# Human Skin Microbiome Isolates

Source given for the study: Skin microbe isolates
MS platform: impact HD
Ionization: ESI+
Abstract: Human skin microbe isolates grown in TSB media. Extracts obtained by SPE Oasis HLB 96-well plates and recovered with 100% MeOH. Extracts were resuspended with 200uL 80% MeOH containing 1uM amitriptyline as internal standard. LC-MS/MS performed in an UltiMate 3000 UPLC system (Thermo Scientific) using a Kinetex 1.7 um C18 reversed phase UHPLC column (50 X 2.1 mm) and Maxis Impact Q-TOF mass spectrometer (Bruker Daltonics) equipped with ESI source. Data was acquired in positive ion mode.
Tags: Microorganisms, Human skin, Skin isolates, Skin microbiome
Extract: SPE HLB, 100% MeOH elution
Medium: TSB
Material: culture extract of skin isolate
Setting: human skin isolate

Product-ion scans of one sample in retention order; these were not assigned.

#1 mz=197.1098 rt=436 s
strong (>30%): 70.0321 154.0519
medium (5-30%): 72.0491 91.0245 98.0309 109.0604 110.0335 124.0861 141.1152 149.0826 153.0422 169.1127 197.1111

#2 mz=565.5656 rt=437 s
strong (>30%): 282.2670 310.2999
medium (5-30%): 281.2829 283.2703 299.2927 309.3156 311.3030 327.3264 328.3321 565.5649
weak (<5%): 159.0440 284.2789 300.3008 312.3080 547.5577

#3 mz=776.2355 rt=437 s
strong (>30%): 223.0476 299.0506 355.0607 356.0614 359.0198
medium (5-30%): 73.0137 149.0220 167.0346 224.0476 225.0269 266.9843 281.0378 284.9970 285.9981 297.0701 300.0517 301.0458 341.0091 357.0606 360.0208 361.0194 371.0933 372.0941 373.0881 429.0840 430.0864 431.0835 445.1129

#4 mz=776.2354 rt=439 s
strong (>30%): 284.9970 299.0504 355.0602 356.0611 359.0214
medium (5-30%): 73.0138 167.0344 194.9865 223.0473 224.0491 225.0243 266.9858 281.0396 285.9965 297.0707 300.0502 301.0486 341.0093 357.0556 360.0183 361.0188 371.0921 372.0941 373.0835 429.0831 430.0828 431.0824 445.1141

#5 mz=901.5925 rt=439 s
strong (>30%): 901.5908
weak (<5%): 145.0282 369.2499 388.2710 739.5385 899.5880

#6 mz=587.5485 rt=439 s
strong (>30%): 587.5479
medium (5-30%): 558.0102
weak (<5%): 413.9727 419.1145 475.1814 475.9942 585.4065

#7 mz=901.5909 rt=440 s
strong (>30%): 901.5901
weak (<5%): 323.0777 359.1092 387.1021 388.2622 405.1115 406.1130 415.0931 443.1648 444.1638 899.5897

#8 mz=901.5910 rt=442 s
strong (>30%): 901.5902
weak (<5%): 387.0977 405.1106 433.1059 443.1655 461.1690 500.2281

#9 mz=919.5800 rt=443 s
strong (>30%): 919.5815
weak (<5%): 355.0596 863.5223 864.5140 917.5935

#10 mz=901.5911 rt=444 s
strong (>30%): 901.5922
weak (<5%): 190.8842 317.1944 341.0858 342.0950 359.1030 369.2481 387.0962 388.1030 397.1558 405.1071 415.0999 433.1068 443.1704 444.1647 461.1737 499.2333 507.1877 517.2368 574.3034

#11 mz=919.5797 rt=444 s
strong (>30%): 919.5797
weak (<5%): 565.4503 863.5223 916.6043

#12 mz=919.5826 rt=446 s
strong (>30%): 919.5827
weak (<5%): 863.5211 916.2203

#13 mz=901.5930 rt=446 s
strong (>30%): 901.5908
weak (<5%): 295.0865 387.0984 388.1017 405.1163 415.1661 443.1639 471.2245 472.2264 499.2281 517.2291 546.3009 565.4434 573.2998 574.3148

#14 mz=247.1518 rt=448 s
strong (>30%): 124.0614
medium (5-30%): 107.0329 120.0544 125.0639 148.0633 154.0512 165.0918
weak (<5%): 70.0319 83.0282 98.0293 103.0252 149.0659 172.0920

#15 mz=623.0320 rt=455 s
strong (>30%): 477.9857 540.0036 558.0149 623.0314
medium (5-30%): 289.9310 331.9435 351.9501 353.9469 373.9575 393.9640 413.9715 415.9659 455.9828 457.9777 475.9899 541.0064
weak (<5%): 125.9658 269.9240 287.9352 290.9158 291.9274 311.9356 329.9489 333.9396 391.9694 395.9586 478.9826 559.0184

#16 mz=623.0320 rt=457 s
strong (>30%): 477.9857 540.0040 558.0147 623.0312
medium (5-30%): 269.9233 289.9309 331.9433 351.9511 353.9467 393.9638 413.9702 415.9658 455.9828 457.9781 475.9893 541.0062
weak (<5%): 287.9354 290.9146 291.9259 311.9364 329.9475 333.9400 349.9549 352.9373 373.9565 391.9674 411.9771 478.9816

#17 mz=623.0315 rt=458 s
strong (>30%): 477.9847 540.0036 558.0154 623.0315
medium (5-30%): 289.9305 290.9150 331.9426 351.9510 393.9637 413.9702 415.9658 455.9838 457.9782 475.9890 541.0066
weak (<5%): 125.9664 269.9233 287.9357 291.9272 329.9460 333.9401 353.9464 395.9594 478.9821

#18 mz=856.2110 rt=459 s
strong (>30%): 223.0465 299.0501 355.0616 356.0614 357.0602 361.0172 856.2124
medium (5-30%): 149.0221 224.0448 225.0303 226.0278 284.9984 285.9985 286.9942 300.0540 301.0488 341.0039 358.0587 359.0241 359.0581 360.0191 371.0917 372.0922 373.0900 430.0835 431.0797 432.0780 447.1097

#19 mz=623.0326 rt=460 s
strong (>30%): 477.9850 540.0040 558.0153 623.0320
medium (5-30%): 289.9315 291.9265 331.9429 351.9521 353.9485 373.9553 393.9637 413.9698 415.9659 455.9829 457.9775 475.9895 541.0055
weak (<5%): 125.9661 269.9234 287.9349 290.9159 329.9494 352.9356 391.9677 395.9597 411.9752 478.9813 559.0199

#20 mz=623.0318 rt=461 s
strong (>30%): 477.9854 540.0037 558.0153 623.0315
medium (5-30%): 269.9252 289.9318 331.9438 351.9503 393.9639 413.9708 415.9668 455.9819 457.9783 475.9887 541.0079
weak (<5%): 287.9354 290.9147 291.9271 309.9401 311.9376 333.9395 353.9469 373.9572 391.9672 395.9596 478.9817 559.0157

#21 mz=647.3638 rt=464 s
strong (>30%): 647.3649
medium (5-30%): 579.4606
weak (<5%): 194.9841 645.3315 645.5009

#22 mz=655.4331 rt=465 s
strong (>30%): 445.2676 460.2899 461.2936 655.4326
medium (5-30%): 446.2780 462.2970 594.4821
weak (<5%): 299.2480 447.2668

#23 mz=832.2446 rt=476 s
strong (>30%): 239.0793 299.0501 355.0598
medium (5-30%): 149.0183 167.0327 221.0682 225.0247 240.0773 281.0354 282.0427 283.0379 284.9981 300.0529 301.0423 341.0088 356.0612 357.0597 359.0239 360.0198 415.0308 416.0349 417.0273 429.0840 430.0954 503.1067
weak (<5%): 345.9662 578.1262 593.4913

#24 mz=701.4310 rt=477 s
strong (>30%): 645.3708 646.3676
medium (5-30%): 312.2905 355.0591 356.0602 359.0143 535.4323 701.4280
weak (<5%): 223.0489 284.9932 341.0082 429.0893 531.2377 536.4326 587.3071 647.3820 683.4434

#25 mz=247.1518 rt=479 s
strong (>30%): 124.0612
medium (5-30%): 83.0292 107.0324 148.0629 165.0908
weak (<5%): 65.9991 80.9155 98.0353 120.0541 125.0628 154.0520 189.0938

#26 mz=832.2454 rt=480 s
strong (>30%): 239.0797 299.0508 355.0604 356.0625
medium (5-30%): 149.0218 167.0358 194.9830 221.0695 225.0243 240.0834 281.0371 284.9960 300.0508 342.0079 344.9691 357.0577 359.0229 360.0137 373.0771 415.0280 416.0323 418.9851 429.0824 430.0822 489.0497 503.1050 505.1071 829.0403

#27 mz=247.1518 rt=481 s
strong (>30%): 124.0611
medium (5-30%): 107.0312 148.0640 165.0918
weak (<5%): 83.0291 120.0559 125.0643 149.0679 154.0499 189.0935

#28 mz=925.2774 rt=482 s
strong (>30%): 355.0606 359.0204 371.0927 429.0826
medium (5-30%): 73.0134 167.0345 223.0474 225.0295 266.9841 281.0378 284.9977 297.0719 299.0490 300.0542 341.0101 356.0626 357.0588 360.0170 361.0229 372.0916 373.0762 374.0839 430.0825 431.0803 445.1144 446.1158
weak (<5%): 285.9990 415.0238

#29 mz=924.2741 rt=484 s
strong (>30%): 299.0494 355.0618 356.0619 359.0200 371.0928 429.0837
medium (5-30%): 167.0347 223.0479 225.0285 281.0392 284.9987 285.9966 300.0557 301.0498 341.0086 357.0584 360.0227 361.0145 372.0950 373.0926 415.0235 430.0814 431.0805 445.1173
weak (<5%): 266.9865 282.0398 358.0613 446.1072

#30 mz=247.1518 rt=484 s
strong (>30%): 124.0610
medium (5-30%): 107.0325 148.0633 165.0915
weak (<5%): 83.0297 120.0550 125.0649 149.0672 154.0497

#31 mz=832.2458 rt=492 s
strong (>30%): 239.0801 299.0496 355.0612
medium (5-30%): 147.0402 149.0216 167.0327 221.0670 223.0672 225.0282 240.0817 281.0378 282.0329 284.9969 295.0940 300.0511 344.9677 356.0614 357.0608 359.0175 360.0208 373.0708 415.0286 416.0232 417.0316 429.0814 430.0816 503.1047 504.1041

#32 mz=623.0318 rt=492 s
strong (>30%): 477.9857 540.0031 558.0154 623.0330
medium (5-30%): 287.9359 289.9330 329.9503 331.9448 333.9367 351.9514 353.9499 373.9581 393.9645 413.9694 415.9661 455.9820 457.9805 475.9893 478.9785 541.0041 559.0180
weak (<5%): 125.9663 269.9209 395.9639

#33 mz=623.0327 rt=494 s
strong (>30%): 477.9869 540.0051 558.0140 623.0319
medium (5-30%): 125.9667 269.9255 287.9369 289.9310 290.9146 331.9445 351.9501 353.9465 393.9644 395.9623 413.9701 415.9656 455.9828 457.9813 475.9905 478.9875 541.0060
weak (<5%): 248.9662 291.9249 309.9422 311.9371 329.9469 333.9403 373.9555

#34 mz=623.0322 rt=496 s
strong (>30%): 477.9855 540.0036 558.0139 623.0319
medium (5-30%): 289.9315 329.9490 331.9438 351.9521 393.9619 413.9706 415.9668 455.9816 457.9788 475.9902 541.0052
weak (<5%): 269.9220 287.9351 290.9112 333.9424 373.9561 395.9581 478.9805 559.0140

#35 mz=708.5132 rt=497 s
strong (>30%): 495.2637 496.2665 551.3260 552.3314 607.3903 608.3932 663.4528 664.4592
medium (5-30%): 439.1978 553.3336 609.3950 665.4581
weak (<5%): 383.1311 440.2021 497.2669 549.4469 554.3479 705.4777 708.5131

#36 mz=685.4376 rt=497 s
strong (>30%): 685.4370

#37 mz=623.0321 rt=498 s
strong (>30%): 477.9857 540.0042 558.0151 623.0319
medium (5-30%): 125.9648 287.9359 289.9302 329.9489 331.9462 349.9533 351.9509 353.9462 393.9644 413.9727 415.9658 455.9843 457.9817 475.9872 541.0056
weak (<5%): 247.9174 248.9657 290.9147 291.9260 311.9385 373.9568 395.9587 478.9767 559.0170

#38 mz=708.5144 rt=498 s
strong (>30%): 495.2624 551.3277 552.3291 607.3918 608.3945 663.4542
medium (5-30%): 439.1978 440.1981 496.2671 497.2664 553.3351 609.3948 664.4587 665.4599
weak (<5%): 383.1308 441.2068 554.3401 666.4550 687.4724

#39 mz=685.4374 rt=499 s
strong (>30%): 685.4371

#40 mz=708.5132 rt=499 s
strong (>30%): 495.2624 551.3267 552.3291 607.3904 608.3932 663.4542 664.4586
medium (5-30%): 439.1990 440.2011 496.2679 497.2723 609.3997 665.4626
weak (<5%): 383.1294 384.1359 553.3273 610.3940 666.4711 687.4673 708.5181

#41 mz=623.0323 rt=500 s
strong (>30%): 477.9854 540.0021 558.0169 623.0322
medium (5-30%): 269.9241 289.9348 290.9160 311.9373 331.9437 351.9500 393.9624 413.9691 415.9649 455.9817 457.9796 475.9911 541.0056
weak (<5%): 125.9657 287.9369 309.9414 333.9408 478.9830

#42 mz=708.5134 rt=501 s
strong (>30%): 495.2627 551.3264 552.3290 607.3911 608.3934 663.4556 664.4559
medium (5-30%): 439.1978 496.2660 497.2701 553.3325 609.3984 665.4589
weak (<5%): 383.1389 440.1993 441.2065 610.4015 687.4632

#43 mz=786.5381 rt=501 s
strong (>30%): 105.0415 122.0705 124.0611 495.2627 551.3282 607.3914 663.4536
medium (5-30%): 106.0465 123.0721 125.0632 439.1979 496.2686 552.3307 608.3934 664.4590 665.4564
weak (<5%): 103.0259 124.0143 194.9834 226.9337 383.1314 440.2077 497.2656 498.2856 553.3395 609.3925 784.1463 784.5621

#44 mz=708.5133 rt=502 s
strong (>30%): 495.2625 496.2671 551.3267 552.3301 607.3902 608.3948 663.4539 664.4584
medium (5-30%): 439.1996 497.2734 553.3336 609.3984 665.4576
weak (<5%): 383.1336 440.2024 554.3367 607.4786 610.3972 666.4722 687.4741 708.5209

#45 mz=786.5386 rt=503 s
strong (>30%): 105.0416 122.0702 124.0612 495.2620 551.3276 607.3920 608.3937 663.4534
medium (5-30%): 123.0727 125.0631 439.1962 496.2654 552.3307 609.3989 664.4578 665.4573
weak (<5%): 103.0262 106.0446 124.0142 125.0436 127.0615 440.1989 497.2641 553.3359 563.4651 593.5579 610.4011

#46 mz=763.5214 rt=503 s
strong (>30%): 101.0418
medium (5-30%): 102.0443 102.0983 439.2003 495.2634 551.3234 607.3843 663.4537
weak (<5%): 218.9080 496.2639 552.3361 608.3940 609.3943

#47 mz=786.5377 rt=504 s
strong (>30%): 105.0415 122.0701 124.0614 495.2630 551.3266 607.3914 663.4552
medium (5-30%): 125.0636 439.1992 496.2663 552.3313 608.3958 609.3982 664.4583
weak (<5%): 106.0445 123.0701 124.0151 128.0796 194.9838 440.2091 497.2680 553.3337 665.4625 784.5500

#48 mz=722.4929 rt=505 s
strong (>30%): 685.4368 686.4418
medium (5-30%): 495.2639 551.3278 607.3905 663.4537
weak (<5%): 439.2000 496.2682 552.3321 608.3954 664.4572 687.4448 703.4474

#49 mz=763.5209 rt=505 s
strong (>30%): 101.0421
medium (5-30%): 102.0465 102.0980 495.2616 496.2664 551.3257 552.3239 607.3904 608.3975 663.4528
weak (<5%): 98.0424 100.0456 102.0646 439.1959 609.4053 664.3401 664.4505

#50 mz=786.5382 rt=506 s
strong (>30%): 122.0706 124.0608 495.2640 551.3265 607.3911 663.4545
medium (5-30%): 105.0413 125.0628 439.1988 496.2662 552.3315 608.3936 664.4572
weak (<5%): 103.0259 106.0451 123.0717 124.0126 128.0816 194.9843 440.2064 497.2672 553.3337 609.4000 610.4048 665.4541

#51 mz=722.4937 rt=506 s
strong (>30%): 685.4377 686.4410
medium (5-30%): 495.2633 551.3271 607.3909 663.4542
weak (<5%): 439.1975 496.2667 552.3303 608.3950 664.4575 687.4442
